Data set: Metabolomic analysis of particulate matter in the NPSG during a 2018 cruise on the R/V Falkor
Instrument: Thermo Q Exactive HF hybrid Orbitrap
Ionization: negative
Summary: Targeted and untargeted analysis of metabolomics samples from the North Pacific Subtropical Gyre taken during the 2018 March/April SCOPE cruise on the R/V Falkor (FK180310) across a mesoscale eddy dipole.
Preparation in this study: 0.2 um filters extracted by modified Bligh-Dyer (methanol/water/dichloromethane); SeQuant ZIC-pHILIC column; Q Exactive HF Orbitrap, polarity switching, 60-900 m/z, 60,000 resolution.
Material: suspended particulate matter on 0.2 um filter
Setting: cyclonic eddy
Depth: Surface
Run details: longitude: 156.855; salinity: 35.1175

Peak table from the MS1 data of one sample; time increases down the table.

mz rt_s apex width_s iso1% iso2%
333.156 591 1.1e5 16 - -
228.932 591 9.2e4 7 - -
233.103 592 2.4e5 41 - -
61.036 592 2.0e5 21 - -
162.067 592 1.4e5 12 - -
144.975 592 1.0e5 12 - -
114.019 592 1.0e5 19 - -
103.039 592 1.0e5 40 - -
115.075 593 3.7e5 52 - -
201.077 593 2.0e5 34 - -
61.998 593 1.7e5 6 - -
157.015 593 1.1e5 9 - -
312.902 593 7.6e4 9 - -
303.145 593 6.7e4 4 - -
166.957 593 6.4e4 10 - -
125.035 594 1.4e5 13 - -
138.066 594 9.5e4 13 - -
60.967 595 5.9e5 6 - -
107.024 595 1.6e5 21 - -
175.061 597 3.5e5 76 - -
269.077 597 1.8e5 7 - -
128.034 597 1.4e5 30 - -
261.098 597 1.1e5 15 - -
113.060 597 1.1e5 14 - -
157.086 597 7.8e4 9 - -
172.976 598 1.4e5 24 - -
134.981 598 7.2e4 18 - -
277.130 599 3.5e5 63 - -
171.138 599 1.2e5 19 - -
153.018 599 9.5e4 11 - -
178.037 599 7.9e4 7 - -
289.054 600 2.6e5 10 - -
185.082 600 2.0e5 37 - -
125.899 600 1.8e5 20 - -
247.082 600 1.3e5 20 - -
307.140 600 1.2e5 26 - -
259.119 601 2.7e5 76 - -
203.056 601 1.2e5 13 - -
235.119 601 1.0e5 5 - -
257.103 601 1.0e5 11 - -
167.043 601 9.1e4 5 - -
247.119 601 8.4e4 21 - -
60.869 602 3.7e5 5 - -
143.070 602 3.2e5 56 - -
217.072 602 1.7e5 34 - -
135.944 602 8.7e4 28 - -
389.126 603 5.6e5 10 - -
115.003 603 4.4e5 21 - -
379.083 603 2.1e5 8 - -
71.013 603 2.0e5 17 - -
219.051 603 1.5e5 19 - -
363.091 603 1.4e5 14 - -
273.098 603 1.4e5 7 - -
291.145 603 1.3e5 81 - -
237.124 603 1.1e5 17 - -
235.082 603 9.4e4 16 - -
60.967 604 3.7e5 9 - -
61.027 604 2.6e5 9 - -
60.957 604 1.8e5 5 - -
83.049 604 1.0e5 33 - -
391.123 604 2.0e5 8 - -
201.113 604 1.2e5 25 - -
136.076 604 8.8e4 22 - -
377.086 605 4.8e5 13 - -
352.146 605 3.5e5 14 - -
331.115 605 1.5e5 10 - -
168.004 605 9.6e4 22 - -
60.974 606 2.0e5 16 - -
375.131 606 1.8e5 16 - -
227.326 606 1.7e5 17 - -
95.979 607 3.3e5 87 - -
249.098 607 1.3e5 54 - -
247.082 607 1.3e5 14 - -
229.108 607 7.7e4 14 - -
214.080 607 7.6e4 11 - -
87.008 608 3.8e5 155 - -
129.055 608 3.1e5 115 - -
115.039 608 2.3e5 71 - -
101.060 608 2.1e5 88 - -
199.170 609 2.9e5 37 - -
289.129 609 2.3e5 88 - -
275.114 609 1.4e5 47 - -
191.093 609 1.2e5 8 - -
125.035 609 1.2e5 11 - -
111.044 609 8.5e4 14 - -
159.066 610 4.0e5 57 - -
133.051 610 2.2e5 8 - -
148.961 610 1.2e5 11 - -
153.019 610 9.2e4 5 - -
103.998 611 1.1e5 14 - -
61.017 612 4.5e5 5 - -
166.054 612 2.7e5 50 - -
107.043 612 2.2e5 20 - -
61.009 612 1.5e5 28 - -
203.056 612 1.3e5 37 - -
90.009 612 1.3e5 18 - -
137.035 612 1.1e5 11 - -
135.944 612 9.9e4 7 - -
235.119 612 9.7e4 12 - -
121.040 612 8.7e4 6 - -
